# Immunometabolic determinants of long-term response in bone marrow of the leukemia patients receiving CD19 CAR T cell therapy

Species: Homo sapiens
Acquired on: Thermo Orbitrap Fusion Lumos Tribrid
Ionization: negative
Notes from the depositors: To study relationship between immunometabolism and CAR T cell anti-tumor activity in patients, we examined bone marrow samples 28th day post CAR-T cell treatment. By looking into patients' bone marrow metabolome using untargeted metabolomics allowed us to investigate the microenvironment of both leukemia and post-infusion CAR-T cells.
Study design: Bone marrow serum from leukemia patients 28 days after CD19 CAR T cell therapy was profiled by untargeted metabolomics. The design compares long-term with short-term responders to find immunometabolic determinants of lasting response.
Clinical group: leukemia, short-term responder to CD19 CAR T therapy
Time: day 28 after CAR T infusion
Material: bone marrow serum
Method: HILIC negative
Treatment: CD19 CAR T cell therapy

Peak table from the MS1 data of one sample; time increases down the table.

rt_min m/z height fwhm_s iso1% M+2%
10.27 101.0244 2.1e5 9 - -
10.33 129.0557 2.1e5 10 - -
10.33 87.0087 1.6e5 6 - -
10.34 96.9696 2.1e5 7 - -
10.34 112.9885 1.3e5 12 - -
10.34 112.9891 1.1e5 3 - -
10.36 119.0349 2.2e5 14 - -
10.41 87.0088 1.5e5 6 - -
10.42 121.0295 2.4e5 16 - -
10.43 73.0296 6.2e5 5 - -
10.47 129.0557 2.1e5 10 - -
10.47 124.0404 1.2e5 9 - -
10.48 121.0295 2.4e5 10 - -
10.49 73.0294 6.8e5 15 - -
10.49 87.0087 1.6e5 3 - -
10.52 96.9696 2.3e5 11 - -
10.53 119.0349 2.0e5 9 - -
10.56 115.0400 1.7e5 3 - -
10.58 103.0400 4.0e5 54 - -
10.58 101.0244 2.2e5 5 - -
10.58 87.0088 1.6e5 6 - -
10.59 89.0260 1.7e5 2 - -
10.59 115.0400 1.6e5 3 - -
10.59 112.9878 1.6e5 2 - -
10.60 142.0202 1.6e5 216 - -
10.65 129.0557 2.2e5 4 - -
10.65 101.0244 2.1e5 5 - -
10.65 90.0277 1.6e5 53 - -
10.68 119.0349 1.9e5 2 - -
10.68 115.0400 1.6e5 2 - -
10.71 101.0244 2.2e5 10 - -
10.71 141.0202 1.1e5 17 - -
10.72 141.0218 8.9e4 70 - -
10.74 240.9696 1.1e5 65 - -
10.78 242.9664 6.6e4 40 - -
10.81 119.0349 2.1e5 8 - -
10.82 73.0297 5.8e5 3 - -
10.83 115.0400 1.8e5 10 - -
10.83 129.0557 2.3e5 11 - -
10.86 119.0349 2.1e5 27 - -
10.88 276.9419 1.0e5 246 - -
10.89 202.9874 7.4e4 61 - -
10.92 247.0136 7.5e4 117 - -
10.94 374.9923 6.9e5 47 - -
10.95 217.0125 1.0e5 46 - -
11.00 299.0061 6.2e5 109 - -
11.00 375.9958 7.9e4 40 - -
11.02 217.0087 1.0e5 53 - -
11.03 73.0296 6.3e5 2 - -
11.04 217.0151 6.7e4 57 - -
11.06 456.9958 1.8e5 48 16 -
11.09 129.0557 2.2e5 25 - -
11.11 381.0093 2.2e5 114 - -
11.27 73.0297 6.1e5 3 - -
11.35 115.0400 1.8e5 34 - -
11.35 119.0349 2.1e5 15 - -
11.37 124.0404 1.2e5 52 - -
11.41 121.0295 2.5e5 44 - -
11.42 129.0557 2.3e5 12 - -
11.43 103.0403 3.2e5 2 - -
11.46 103.0402 3.6e5 2 - -
11.46 124.0404 1.2e5 19 - -
11.47 73.0294 6.6e5 18 - -
11.52 121.0295 2.6e5 7 - -
11.52 101.0244 2.5e5 55 - -
11.52 129.0557 2.1e5 3 - -
11.53 73.0295 6.6e5 3 - -
11.54 103.0403 3.4e5 3 - -
11.54 119.0349 1.9e5 4 - -
11.58 129.0557 2.4e5 3 - -
11.63 73.0294 6.9e5 8 - -
11.67 115.0400 2.0e5 18 - -
11.71 122.0247 8.5e4 199 - -
11.75 115.0400 1.9e5 4 - -
11.75 87.0087 1.8e5 70 - -
11.76 396.9818 6.9e4 69 - -
11.77 121.0295 2.7e5 15 - -
11.77 119.0349 2.1e5 2 - -
11.77 248.9604 1.1e5 53 - -
11.79 73.0294 7.2e5 11 - -
11.81 171.1027 4.0e5 341 - -
11.84 124.0404 1.2e5 42 - -
11.87 101.0244 2.4e5 23 - -
11.87 115.0400 2.0e5 193 - -
11.88 121.0295 2.9e5 23 - -
11.89 73.0296 7.0e5 2 - -
11.95 305.0232 1.2e5 73 - -
11.99 132.9962 6.6e4 177 - -
12.11 134.8652 6.8e4 59 - -
12.14 223.0200 1.2e5 101 - -
12.15 127.0012 9.4e4 157 - -
12.17 132.8678 9.2e4 90 - -
12.18 121.0295 2.7e5 3 - -
12.18 96.9696 2.2e5 100 - -
12.19 191.0198 3.0e5 224 8 -
12.20 73.0294 7.7e5 17 - -
12.20 217.0266 7.3e4 102 - -
12.23 87.0087 1.8e5 193 - -
12.24 119.0349 2.1e5 30 - -
12.24 299.0298 1.1e5 74 - -
12.24 178.9727 8.2e4 75 - -
12.27 171.0275 1.1e5 88 - -
12.38 286.9508 9.6e4 77 - -
12.40 73.0294 7.8e5 13 - -
12.45 116.9285 1.1e6 4 - -
12.47 358.9458 6.7e4 78 - -
12.49 73.0294 8.2e5 5 - -
12.51 73.0297 7.5e5 2 - -
12.53 273.8911 7.6e4 54 - -
12.62 73.0294 8.0e5 14 - -
12.81 73.0294 8.3e5 5 - -
12.81 336.9643 6.7e4 98 - -
12.91 73.0296 7.6e5 2 - -
12.92 73.0295 8.0e5 9 - -
13.05 73.0294 8.4e5 9 - -
13.17 73.0294 8.3e5 11 - -
13.20 194.9059 5.5e5 103 - -
13.21 286.9120 2.9e5 106 - -
13.21 210.9315 2.7e5 129 - -
13.22 250.9817 1.0e5 116 - -
13.22 235.9536 8.0e4 120 - -
13.22 209.9341 7.7e4 116 - -
13.23 336.9100 1.1e5 121 26 -
13.26 272.8832 1.2e5 85 - -
13.26 195.9058 8.6e4 88 - -
13.27 288.9090 1.2e5 96 - -
13.30 73.0295 8.7e5 5 - -
13.37 73.0295 8.4e5 9 - -
13.43 208.9346 6.6e5 125 - -
13.43 315.9277 8.4e4 111 - -
13.47 294.8884 1.2e5 105 - -
13.52 434.8616 1.2e5 97 - -
13.52 292.8916 7.9e5 108 - -
13.56 293.8911 1.6e5 110 - -
13.60 73.0294 8.6e5 7 - -
13.61 374.8947 2.3e5 118 22 -
13.68 310.9022 3.8e5 100 - -
13.71 370.8689 1.3e5 93 - -
13.74 316.9822 7.5e4 89 - -
13.78 334.9386 2.2e5 105 - -
13.78 316.9271 1.4e5 99 - -
13.78 314.8736 1.2e5 117 - -
13.78 311.9018 7.9e4 95 - -
13.80 73.0294 8.9e5 31 - -
14.26 113.9942 1.1e5 12 - -
14.33 113.9942 1.3e5 5 - -
14.39 113.9942 1.5e5 3 - -
14.45 129.0557 2.7e5 191 - -
14.50 73.0294 9.0e5 6 - -
14.57 73.0297 7.9e5 2 - -
14.59 73.0294 8.6e5 7 - -
14.67 73.0294 8.7e5 5 - -
14.75 113.9942 2.7e5 22 - -
14.79 73.0294 8.6e5 4 - -
14.82 113.9942 2.9e5 3 - -
14.85 233.1547 1.8e5 167 - -
14.86 113.9942 2.8e5 3 - -
14.87 73.0297 8.4e5 2 - -
14.91 339.2000 8.6e5 109 - -
14.93 73.0294 8.9e5 6 - -
14.93 121.0295 5.8e5 91 - -
14.93 119.0349 2.5e5 163 - -
14.94 285.9998 2.7e5 40 - -
14.95 179.0381 3.8e5 118 - -
14.96 158.9391 7.9e5 46 - -
14.96 113.9942 2.8e5 7 - -
14.98 119.0169 1.1e6 117 - -
14.98 155.0018 7.8e5 140 - -
